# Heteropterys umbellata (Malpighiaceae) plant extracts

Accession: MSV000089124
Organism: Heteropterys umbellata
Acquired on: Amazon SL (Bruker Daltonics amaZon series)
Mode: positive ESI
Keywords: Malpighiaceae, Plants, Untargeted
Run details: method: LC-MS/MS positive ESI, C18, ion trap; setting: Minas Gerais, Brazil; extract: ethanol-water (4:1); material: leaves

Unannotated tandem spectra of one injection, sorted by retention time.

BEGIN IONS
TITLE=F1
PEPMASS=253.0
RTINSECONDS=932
99.3 47
99.8 3
100.3 8
164.8 31
165.3 2
175.1 76
175.4 12
176.0 12
177.0 100
177.4 7
END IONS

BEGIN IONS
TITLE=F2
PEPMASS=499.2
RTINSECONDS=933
141.2 8
163.1 75
163.5 7
217.1 13
222.8 9
319.1 100
319.5 10
336.9 14
446.1 5
453.9 24
463.3 18
477.4 30
481.2 46
481.6 3
END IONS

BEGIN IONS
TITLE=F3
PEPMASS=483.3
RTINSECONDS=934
145.2 3
147.1 34
147.6 5
148.1 8
163.1 91
163.5 11
164.0 7
303.1 100
303.5 15
304.2 17
319.1 56
319.6 6
320.1 7
339.9 3
END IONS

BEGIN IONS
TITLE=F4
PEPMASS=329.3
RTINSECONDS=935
99.4 15
123.2 16
175.0 59
175.9 18
177.0 27
183.0 21
197.2 14
251.0 72
251.9 32
253.0 100
255.1 44
283.2 28
311.1 48
329.2 91
END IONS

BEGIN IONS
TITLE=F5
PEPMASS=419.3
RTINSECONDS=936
137.1 20
179.2 23
197.0 53
211.1 24
213.0 23
253.1 25
271.1 48
285.0 36
287.1 27
329.1 29
345.2 100
361.2 23
409.6 21
419.2 65
END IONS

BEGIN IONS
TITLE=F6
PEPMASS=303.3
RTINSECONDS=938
146.4 5
147.1 100
147.5 11
148.2 16
165.0 7
237.6 3
285.2 2
303.0 5
END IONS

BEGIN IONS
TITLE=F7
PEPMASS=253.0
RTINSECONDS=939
99.5 55
99.9 10
175.0 100
175.4 8
176.0 24
176.9 90
177.4 8
END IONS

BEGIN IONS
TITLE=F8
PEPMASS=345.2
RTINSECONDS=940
123.2 100
123.7 6
137.1 12
151.3 14
197.0 19
211.1 20
213.1 10
271.0 33
311.1 40
311.5 2
317.9 30
END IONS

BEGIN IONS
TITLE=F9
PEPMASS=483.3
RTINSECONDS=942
147.2 63
147.6 9
163.1 66
163.5 8
237.1 9
303.1 57
303.5 7
304.2 10
309.1 6
319.1 100
319.5 10
320.1 14
409.2 7
465.2 14
END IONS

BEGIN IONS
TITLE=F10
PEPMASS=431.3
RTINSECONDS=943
197.0 37
209.1 74
210.1 35
211.0 41
223.1 41
225.0 35
271.1 53
283.1 74
339.2 27
357.1 100
367.3 50
395.2 33
413.2 47
421.2 40
END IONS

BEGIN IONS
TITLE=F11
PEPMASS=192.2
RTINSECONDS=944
133.3 1
149.2 1
150.1 1
150.9 1
163.1 3
164.1 1
173.1 1
174.1 1
192.1 100
192.6 15
END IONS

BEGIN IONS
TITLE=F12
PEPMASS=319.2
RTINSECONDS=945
145.2 15
163.1 100
163.5 8
281.9 33
282.4 2
319.2 30
END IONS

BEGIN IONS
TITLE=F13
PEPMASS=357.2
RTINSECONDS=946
197.0 33
197.5 2
209.1 100
209.4 14
223.1 35
223.5 2
224.2 11
283.1 85
283.6 9
283.9 3
323.1 7
325.2 25
339.1 10
END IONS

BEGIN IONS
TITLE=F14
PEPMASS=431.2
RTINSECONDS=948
197.0 37
209.1 100
211.0 70
223.1 56
251.1 17
269.1 16
271.1 57
283.1 68
339.1 19
357.1 66
385.2 16
399.2 18
413.2 58
421.2 23
END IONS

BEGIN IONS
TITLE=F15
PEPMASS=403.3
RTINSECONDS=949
123.3 32
137.2 11
181.1 16
183.1 21
197.1 41
211.2 19
255.1 66
271.1 60
311.2 13
329.1 71
382.0 11
385.2 100
385.6 14
386.2 21
END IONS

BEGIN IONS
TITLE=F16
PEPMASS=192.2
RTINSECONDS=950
133.2 1
145.2 1
149.0 1
163.1 3
173.2 2
175.0 1
192.1 100
192.5 14
END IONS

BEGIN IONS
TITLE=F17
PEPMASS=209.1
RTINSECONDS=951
121.2 100
121.6 9
191.3 89
191.6 17
191.9 6
END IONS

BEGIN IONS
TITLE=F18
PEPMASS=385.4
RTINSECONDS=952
131.6 39
175.1 29
177.3 82
190.9 74
234.9 26
251.2 25
279.3 54
280.2 100
281.9 48
296.9 46
339.1 35
340.3 43
349.5 82
357.3 33
END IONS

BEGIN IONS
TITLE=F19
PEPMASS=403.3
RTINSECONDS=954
179.0 16
181.1 13
197.1 53
211.1 18
255.1 100
271.1 36
272.0 16
283.2 12
311.2 14
329.2 55
366.0 16
384.1 14
385.2 84
385.6 12
END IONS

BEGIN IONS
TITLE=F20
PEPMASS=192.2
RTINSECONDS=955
133.3 1
163.2 2
173.1 1
174.0 1
192.1 100
192.5 14
END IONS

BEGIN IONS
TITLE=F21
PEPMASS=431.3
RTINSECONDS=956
123.3 14
197.1 14
209.0 79
209.4 18
211.1 39
223.1 38
224.9 15
271.1 49
283.1 32
339.2 16
357.2 100
357.6 14
413.3 47
421.2 17
END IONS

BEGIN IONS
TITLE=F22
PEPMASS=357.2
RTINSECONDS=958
123.2 24
197.0 32
197.4 2
209.1 100
209.5 10
223.0 50
223.3 18
265.1 32
265.5 3
283.2 85
283.6 5
323.2 37
323.6 3
341.1 3
END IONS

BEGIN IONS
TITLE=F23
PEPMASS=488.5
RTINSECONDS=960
209.0 21
255.1 13
267.1 13
281.2 9
283.1 22
297.1 36
329.2 14
357.1 22
415.2 9
453.3 36
469.2 12
470.2 26
471.3 100
471.6 19
END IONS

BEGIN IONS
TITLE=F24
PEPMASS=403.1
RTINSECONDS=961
137.3 15
181.1 16
197.0 49
255.1 83
255.5 13
269.1 14
271.1 44
329.2 100
329.6 13
367.2 13
385.2 90
385.6 13
386.2 17
403.1 13
END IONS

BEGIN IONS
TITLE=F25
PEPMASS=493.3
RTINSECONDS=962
197.1 37
211.1 28
271.1 56
285.1 31
311.0 21
345.2 21
361.2 15
419.2 100
435.0 19
441.2 20
457.1 21
475.2 50
476.2 16
493.2 57
END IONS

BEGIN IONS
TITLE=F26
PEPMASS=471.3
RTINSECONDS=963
187.2 20
221.2 9
245.1 8
265.1 12
311.3 9
337.4 16
365.3 15
425.2 29
435.2 14
436.2 9
443.3 22
452.3 8
453.2 100
453.6 10
END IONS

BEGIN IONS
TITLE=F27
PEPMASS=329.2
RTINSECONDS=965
123.2 4
135.7 20
179.1 12
181.1 18
181.4 3
182.9 22
197.1 38
197.5 3
237.2 24
255.1 100
255.4 16
295.1 7
END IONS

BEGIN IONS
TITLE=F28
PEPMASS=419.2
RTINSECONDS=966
197.0 39
210.8 18
227.2 21
271.1 100
271.6 8
278.7 20
317.8 8
333.8 12
345.2 24
345.8 15
360.8 27
382.1 11
385.1 21
409.3 12
END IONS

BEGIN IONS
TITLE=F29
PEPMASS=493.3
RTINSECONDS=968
137.3 13
197.1 37
211.1 36
225.2 14
253.1 13
271.1 42
285.1 34
345.2 18
418.3 15
419.2 66
448.4 14
474.1 14
475.1 29
493.2 100
END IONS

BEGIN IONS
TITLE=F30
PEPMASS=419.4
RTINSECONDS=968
123.5 24
137.4 14
151.1 13
179.0 29
181.0 14
197.1 58
211.1 18
213.0 23
255.1 12
271.0 45
287.1 15
345.1 100
345.5 17
401.4 21
END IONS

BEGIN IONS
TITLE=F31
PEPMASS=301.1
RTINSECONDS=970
171.1 1
181.1 2
183.1 1
206.9 1
210.9 1
216.1 2
241.1 2
245.0 2
253.1 3
265.2 1
270.6 1
282.1 3
283.1 4
301.1 100
END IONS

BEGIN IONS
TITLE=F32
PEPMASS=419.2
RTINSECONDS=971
196.9 20
203.1 16
211.0 100
211.4 8
214.1 55
227.1 31
285.1 26
288.2 60
313.1 5
327.2 8
345.2 83
345.7 5
385.1 18
402.2 12
END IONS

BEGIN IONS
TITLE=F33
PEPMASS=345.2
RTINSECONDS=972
123.3 12
137.2 5
151.0 2
197.1 100
197.5 11
211.1 12
271.1 21
311.2 7
313.2 10
END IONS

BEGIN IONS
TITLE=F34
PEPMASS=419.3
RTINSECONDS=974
123.3 14
137.2 24
179.2 13
197.1 63
211.1 71
253.1 14
271.1 68
285.2 15
287.1 15
327.1 18
329.1 16
345.2 100
401.2 20
419.2 17
END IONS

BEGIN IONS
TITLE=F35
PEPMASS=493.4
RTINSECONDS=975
197.1 32
213.0 15
225.1 14
271.1 46
285.1 19
301.1 14
303.1 15
401.2 16
419.2 44
439.3 17
474.2 15
475.2 21
476.0 19
493.3 100
END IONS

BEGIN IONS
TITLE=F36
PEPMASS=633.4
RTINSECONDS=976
309.1 9
325.1 8
331.1 34
345.1 13
357.1 7
395.1 31
396.0 23
463.1 7
464.1 8
505.1 100
505.6 15
506.1 24
615.1 13
628.4 8
END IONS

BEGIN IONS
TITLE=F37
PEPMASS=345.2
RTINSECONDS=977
123.2 78
123.6 9
137.2 33
151.1 29
193.2 51
197.1 71
197.5 6
211.2 10
239.1 26
253.3 12
271.2 100
271.6 11
313.1 65
316.0 27
END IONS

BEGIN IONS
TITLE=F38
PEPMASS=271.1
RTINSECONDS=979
124.2 3
164.9 78
165.4 6
197.0 100
197.3 95
197.8 7
214.1 64
214.5 4
237.2 56
237.6 4
END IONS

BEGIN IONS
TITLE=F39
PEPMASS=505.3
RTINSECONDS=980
243.1 6
353.1 17
353.5 3
354.0 4
365.1 31
365.5 3
366.1 4
395.1 100
395.5 14
396.1 15
396.5 4
END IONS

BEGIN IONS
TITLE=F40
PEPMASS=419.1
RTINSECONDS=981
123.2 9
137.2 22
169.1 9
179.1 44
197.1 44
211.0 62
211.4 10
251.1 12
271.1 78
287.0 16
345.1 100
345.5 11
400.2 10
413.4 9
END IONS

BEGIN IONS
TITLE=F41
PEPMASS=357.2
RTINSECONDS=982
137.1 88
137.4 17
164.0 18
169.0 18
183.3 22
209.1 74
223.0 31
265.1 37
271.0 17
279.1 23
283.1 100
321.1 51
339.2 25
357.1 99
END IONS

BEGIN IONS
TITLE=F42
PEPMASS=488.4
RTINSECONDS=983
181.0 30
209.0 75
223.1 34
255.1 43
267.1 33
269.1 35
281.1 43
283.1 37
339.2 30
341.2 50
443.2 36
453.3 33
470.3 51
471.2 100
END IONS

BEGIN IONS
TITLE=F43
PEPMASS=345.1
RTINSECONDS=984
123.3 45
151.0 89
179.1 33
181.9 72
192.9 36
197.1 100
239.1 18
240.9 26
269.1 13
271.1 54
278.9 38
287.1 10
310.1 10
311.1 25
END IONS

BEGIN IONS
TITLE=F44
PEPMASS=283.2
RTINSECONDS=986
123.3 91
123.7 7
133.1 72
133.5 6
166.9 35
195.2 44
195.6 3
209.1 100
209.4 41
209.8 4
264.2 51
264.6 4
END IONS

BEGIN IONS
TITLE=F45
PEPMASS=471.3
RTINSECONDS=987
133.2 73
187.2 31
205.1 54
215.1 87
275.1 42
279.1 100
333.2 52
337.1 45
345.2 65
351.2 47
426.2 55
435.3 36
443.2 48
443.6 25
END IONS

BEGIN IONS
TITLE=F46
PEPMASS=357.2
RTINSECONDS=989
137.2 18
194.0 17
197.1 24
209.0 96
209.4 13
223.2 13
225.1 14
239.9 15
269.1 21
283.1 48
338.1 26
339.1 28
357.2 100
357.6 18
END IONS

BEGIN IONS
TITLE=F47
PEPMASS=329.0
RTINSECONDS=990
99.3 23
137.2 17
175.0 66
175.4 10
177.0 22
251.0 82
251.4 13
252.0 20
253.0 100
253.4 10
255.1 50
271.0 10
311.1 47
329.1 65
END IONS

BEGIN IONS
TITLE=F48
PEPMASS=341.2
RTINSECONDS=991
123.4 17
181.1 35
183.0 14
198.7 19
209.1 68
223.1 15
253.1 15
266.0 19
282.1 32
305.0 89
322.1 34
333.2 27
341.1 100
341.5 12
END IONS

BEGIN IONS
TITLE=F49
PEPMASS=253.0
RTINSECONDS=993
99.4 100
99.8 13
124.2 19
175.0 71
175.4 6
176.9 59
177.4 5
END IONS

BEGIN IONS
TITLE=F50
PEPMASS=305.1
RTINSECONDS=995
106.6 40
107.0 3
111.2 40
111.6 3
133.1 10
139.1 80
139.4 22
175.1 27
177.1 19
202.9 49
203.4 4
231.0 100
231.3 14
261.1 29
END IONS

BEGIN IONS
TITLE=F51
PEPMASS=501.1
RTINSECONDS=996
228.0 18
243.0 3
282.1 9
300.1 8
329.0 36
329.4 5
347.1 20
401.1 6
419.1 73
419.5 9
420.1 8
466.1 100
466.5 14
467.0 6
END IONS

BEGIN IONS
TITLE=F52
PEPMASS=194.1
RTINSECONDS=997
135.2 1
151.1 1
153.1 1
175.1 1
177.1 1
191.1 1
194.1 100
194.5 14
END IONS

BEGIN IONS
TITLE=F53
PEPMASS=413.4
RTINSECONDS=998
193.1 23
209.1 37
225.1 33
249.0 23
251.2 100
252.2 29
253.2 36
265.2 31
283.1 64
325.2 20
339.1 35
377.3 53
395.3 70
413.1 32
END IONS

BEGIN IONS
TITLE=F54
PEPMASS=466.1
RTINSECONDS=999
181.1 7
228.0 25
228.4 3
243.0 5
282.1 28
300.1 26
300.5 3
329.1 41
329.5 5
347.0 29
347.4 4
401.0 5
419.0 100
419.4 13
END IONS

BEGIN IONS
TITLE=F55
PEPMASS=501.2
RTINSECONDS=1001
228.0 20
300.1 7
329.1 31
329.5 5
330.0 9
347.1 18
401.1 5
419.1 79
419.4 11
420.1 16
448.0 9
466.1 100
466.5 14
467.1 14
END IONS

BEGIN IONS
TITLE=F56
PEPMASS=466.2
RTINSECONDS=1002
213.1 4
228.0 24
243.0 6
282.1 13
300.0 27
329.1 38
329.5 4
347.1 26
401.0 6
419.1 100
419.5 12
420.1 4
448.1 6
456.2 6
END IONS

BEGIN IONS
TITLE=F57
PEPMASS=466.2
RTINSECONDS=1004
181.0 5
228.0 16
243.0 5
282.0 14
300.0 26
300.5 3
329.1 31
329.5 3
347.0 22
372.1 3
401.1 6
419.1 100
419.5 13
447.4 3
END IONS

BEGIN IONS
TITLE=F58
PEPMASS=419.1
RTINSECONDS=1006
127.2 30
180.9 37
198.1 6
227.9 14
253.0 9
282.0 100
282.5 8
292.9 6
300.0 42
329.0 12
347.0 23
372.1 12
400.9 9
402.1 5
END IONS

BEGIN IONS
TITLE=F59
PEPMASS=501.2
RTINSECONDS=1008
228.2 8
329.1 24
347.1 7
401.1 9
419.1 37
420.1 9
455.3 11
465.1 9
466.0 100
466.5 12
467.0 11
482.5 13
483.2 8
491.2 7
END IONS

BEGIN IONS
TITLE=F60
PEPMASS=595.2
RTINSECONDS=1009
287.1 100
287.5 10
299.1 13
317.2 6
329.2 6
373.1 7
433.2 8
434.1 6
449.0 9
479.9 7
521.1 12
548.2 9
577.2 13
586.0 6
END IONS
